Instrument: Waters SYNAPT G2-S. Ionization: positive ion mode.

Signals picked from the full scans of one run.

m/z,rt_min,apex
715.325,21.66,5.2e2
587.364,21.66,4.8e2
760.579,21.66,4.6e2
408.367,21.66,7.5e2
584.301,21.66,5.9e2
748.372,21.67,4.5e2
528.389,21.67,4.4e2
753.322,21.67,4.3e2
716.335,21.68,4.3e2
436.148,21.68,4.2e2
631.255,21.69,7.0e2
530.150,21.69,4.2e2
182.190,21.70,6.0e2
538.251,21.70,5.0e2
210.991,21.70,5.7e2
593.213,21.70,4.5e2
414.137,21.71,7.3e2
849.358,21.71,7.1e2
708.230,21.71,4.8e2
225.005,21.71,4.8e2
652.182,21.72,5.2e2
415.133,21.73,5.9e2
392.205,21.73,4.3e2
611.319,21.74,4.5e2
653.184,21.74,4.2e2
964.436,21.75,9.8e2
1005.462,21.75,4.6e2
179.034,21.75,5.6e2
167.019,21.75,5.0e2
849.365,21.78,6.1e2
258.279,21.78,5.9e2
359.169,21.78,5.5e2
436.149,21.78,5.1e2
652.181,21.80,5.2e2
716.550,21.81,9.1e2
372.188,21.81,4.3e2
584.302,21.81,5.7e2
576.245,21.81,6.7e2
612.317,21.81,6.3e2
595.215,21.81,5.2e2
749.370,21.81,4.5e2
577.242,21.81,4.2e2
849.355,21.82,6.8e2
640.328,21.82,4.3e2
669.201,21.84,6.0e2
475.139,21.85,6.9e2
654.222,21.85,5.4e2
634.425,21.86,7.6e2
769.299,21.87,6.7e2
225.007,21.87,5.1e2
612.913,21.88,6.6e2
716.555,21.88,4.5e2
613.223,21.89,8.3e2
279.093,21.90,6.2e2
436.148,21.90,5.0e2
374.196,21.90,4.8e2
376.184,21.90,4.5e2
658.472,21.90,4.2e2
612.411,21.90,9.4e2
310.310,21.90,8.6e2
653.181,21.90,5.0e2
414.138,21.90,9.4e2
651.189,21.90,5.8e2
634.425,21.90,5.2e2
435.369,21.92,6.4e2
829.263,21.92,9.1e2
670.194,21.93,6.4e2
435.364,21.93,8.0e2
1162.770,21.93,6.0e2
628.497,21.94,4.5e2
830.265,21.94,6.1e2
614.444,21.94,4.3e2
1163.775,21.94,5.6e2
590.901,21.95,9.0e2
1119.740,21.95,7.5e2
348.326,21.96,7.7e2
1118.745,21.97,8.7e2
576.245,21.98,8.3e2
570.420,21.98,5.6e2
1030.696,22.00,6.9e2
593.217,22.00,6.4e2
808.345,22.00,5.9e2
210.991,22.00,5.2e2
831.266,22.00,5.1e2
59.061,22.02,5.4e2
526.394,22.02,4.2e2
524.863,22.02,7.0e2
310.311,22.03,7.1e2
753.324,22.03,6.6e2
773.301,22.04,4.5e2
851.368,22.04,4.3e2
830.256,22.04,4.2e2
629.501,22.04,6.5e2
986.650,22.04,8.2e2
654.221,22.04,4.7e2
1118.746,22.06,5.0e2
709.231,22.06,4.6e2
715.323,22.06,5.4e2
537.242,22.06,4.8e2
769.296,22.07,5.3e2
530.150,22.07,4.7e2
652.179,22.08,5.1e2
579.321,22.08,5.5e2
987.663,22.10,9.7e2
502.346,22.10,4.7e2
830.266,22.10,8.5e2
829.264,22.10,8.4e2
809.336,22.11,7.6e2
748.375,22.11,5.0e2
228.018,22.11,4.7e2
339.160,22.11,4.5e2
475.141,22.11,8.1e2
942.627,22.11,7.9e2
640.328,22.11,5.2e2
868.300,22.11,5.1e2
528.389,22.11,4.6e2
631.391,22.11,4.5e2
210.991,22.13,5.3e2
179.034,22.13,5.1e2
770.296,22.13,5.0e2
493.836,22.13,4.5e2
1031.697,22.13,6.1e2
849.367,22.13,5.7e2
614.231,22.15,6.1e2
398.165,22.15,5.8e2
502.350,22.15,5.8e2
359.175,22.15,5.5e2
749.372,22.15,4.4e2
346.310,22.15,8.4e2
59.061,22.15,4.4e2
942.633,22.16,1.0e3
809.344,22.16,5.7e2
810.333,22.17,4.5e2
179.032,22.17,4.5e2
715.332,22.17,8.6e2
748.359,22.17,4.2e2
898.607,22.19,7.0e2
792.392,22.19,5.0e2
653.186,22.19,4.8e2
854.584,22.20,4.8e2
359.168,22.20,4.7e2
850.374,22.21,4.8e2
225.007,22.21,4.6e2
810.340,22.21,4.6e2
654.227,22.21,4.5e2
167.019,22.21,4.3e2
670.195,22.23,6.3e2
593.225,22.23,5.4e2
708.231,22.23,5.3e2
339.160,22.23,4.8e2
766.536,22.23,4.2e2
854.578,22.24,7.7e2
810.553,22.26,5.5e2
416.159,22.26,4.2e2
492.114,22.26,4.2e2
652.183,22.28,8.5e2
715.335,22.28,7.1e2
614.229,22.28,6.5e2
375.185,22.28,5.4e2
88.076,22.28,5.3e2
850.364,22.29,7.9e2
631.260,22.29,5.3e2
766.528,22.31,6.3e2
829.270,22.32,7.0e2
537.259,22.32,6.4e2
770.299,22.32,5.5e2
831.270,22.32,4.6e2
851.360,22.32,4.7e2
654.221,22.32,4.5e2
523.421,22.33,4.4e2
537.245,22.34,9.3e2
749.376,22.35,4.4e2
753.321,22.36,5.5e2
244.263,22.36,4.8e2
640.330,22.36,4.4e2
679.477,22.36,4.2e2
315.053,22.37,1.0e3
435.146,22.37,1.0e3
398.165,22.37,6.9e2
361.364,22.37,6.2e2
88.076,22.37,5.9e2
1050.470,22.37,5.5e2
541.452,22.37,5.4e2
750.367,22.37,5.0e2
810.331,22.37,4.9e2
436.149,22.37,4.8e2
671.193,22.37,4.7e2
1091.502,22.37,4.6e2
210.990,22.37,4.3e2
723.502,22.37,4.3e2
715.333,22.37,1.0e3
653.219,22.37,1.0e3
653.182,22.37,5.3e2
416.158,22.37,4.8e2
542.450,22.37,4.5e2
326.378,22.38,9.9e2
538.250,22.38,4.9e2
258.278,22.38,4.4e2
528.387,22.39,4.7e2
230.248,22.39,4.5e2
